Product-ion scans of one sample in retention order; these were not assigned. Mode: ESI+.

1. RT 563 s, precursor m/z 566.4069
strong (>30%): 566.408
medium (5-30%): 563.367 283.276 339.251 564.254 263.265 297.218 286.227 302.199 233.077 310.272 189.138 357.269 203.003 257.239 563.846 208.984 219.188
weak (<5%): 499.240 311.300 115.962 146.990 173.113 165.055 379.288 135.121 169.049 282.223 299.312 563.332 89.060 537.234 564.608 227.010 279.062

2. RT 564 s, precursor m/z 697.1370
strong (>30%): 697.135
medium (5-30%): 693.485 695.601 695.425 694.551 291.220 695.018 563.379 695.460 190.903 591.368 177.093 247.824 335.180 433.281 233.169 336.238 277.182 137.114 360.238 599.753 108.089 254.199 81.030 115.079 274.208 268.861 343.009 389.223 695.192

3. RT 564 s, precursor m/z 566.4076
strong (>30%): 566.408
medium (5-30%): 563.369 310.305 564.393 563.452
weak (<5%): 564.442 190.898 284.294 282.277 313.242 564.578 564.625 96.087 108.083 114.088 137.105 415.317 525.402 563.560 283.332 299.310 385.195 482.318 291.218 327.331 396.983 429.259 272.047 307.099 390.256 418.193 160.136 353.807 193.076

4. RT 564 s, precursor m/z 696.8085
strong (>30%): 696.805
medium (5-30%): 190.904 215.149 141.159 694.986 676.655 117.096 347.202 233.178 425.299 657.425 244.157 389.319 81.032 279.706 281.164 177.112 389.249 115.075 158.130 243.162 310.315 323.025 441.313 518.372 568.873 667.119 694.946

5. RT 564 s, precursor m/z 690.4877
strong (>30%): 690.486
medium (5-30%): 688.011 117.092 409.761 108.086 186.124 554.376 101.098 403.243 115.076 688.471 688.632 531.356 687.518 482.827 358.815 560.878 390.317 687.630 466.299 453.291 267.173 403.280 196.137 288.697 688.706 208.140 687.135 688.416 239.160 259.164 181.098 248.166 477.329 87.045 193.030

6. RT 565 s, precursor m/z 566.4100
strong (>30%): 566.408
medium (5-30%): 282.294
weak (<5%): 563.555 564.439 564.478 563.368 564.379 279.204 564.529 149.130 310.314 558.071 209.086 237.112 311.310 562.465 533.435 99.115 533.226 131.099 421.217 474.783 352.801 563.674 272.979 416.366 549.419 262.246

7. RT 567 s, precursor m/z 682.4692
strong (>30%): 682.469
medium (5-30%): 680.459 679.458 569.276 108.089 331.235 635.627 619.369 101.094 349.221 117.094 353.276 403.229 427.301 645.019
weak (<5%): 153.051 206.139 333.317 350.226 397.365 344.242 402.755 233.163 295.104 373.740 429.770 492.987 505.327 537.318 680.950

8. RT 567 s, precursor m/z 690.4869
strong (>30%): 690.491 647.361
medium (5-30%): 186.133 688.001 687.536 351.232 313.200 325.883 219.132 459.329 578.249 687.448 286.856 175.132 305.869 565.881 108.083 137.106 380.245 505.851 686.498 277.843 451.114 521.327 531.448 548.342 172.113 230.150 375.241 419.264 432.347 529.359 151.975 228.813 363.910 389.263

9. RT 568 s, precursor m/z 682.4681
strong (>30%): 682.463
medium (5-30%): 680.463 108.087 679.458 625.381 680.527 264.191 99.078 117.091 89.056 447.302 496.348 621.422 427.300 679.990 166.126 233.186 307.212 680.579 331.237 389.255 371.239 409.175 552.443 265.168 283.247 331.727 639.381 184.882 244.157 403.288 485.343

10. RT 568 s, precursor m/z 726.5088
strong (>30%): 726.499
medium (5-30%): 723.471 724.023 283.264 686.440 233.181 320.909 454.276 467.295 724.534 83.088 587.416 196.135 495.196 300.879 439.338 395.259 397.941 197.112 201.111 257.206 678.780 692.991 553.023 604.020 666.791 723.760 315.872 700.940 188.102 390.916 393.171 496.268 179.060 307.212 346.713

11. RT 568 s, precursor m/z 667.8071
strong (>30%): 117.087 665.458 665.410 322.255 369.245 244.165 175.132 597.903 233.173 407.294 505.332 532.683 228.156 253.202 305.167 651.349 195.802 284.818 254.181 191.137 378.229 666.014 144.979 267.179 343.263 111.074 363.912 661.448 77.063 85.105 268.261 313.221 540.936 552.893

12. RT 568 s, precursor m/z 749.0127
strong (>30%): 749.019 745.512 745.829 215.143
medium (5-30%): 283.267 696.800 746.062 414.742 746.165 746.320 746.836 746.534 248.182 745.662 124.085 195.805 747.195 747.011 407.269 366.274 335.214 709.471 87.042 125.080 564.224 399.259 565.857 335.762 429.252 680.048 718.696 634.420 694.140
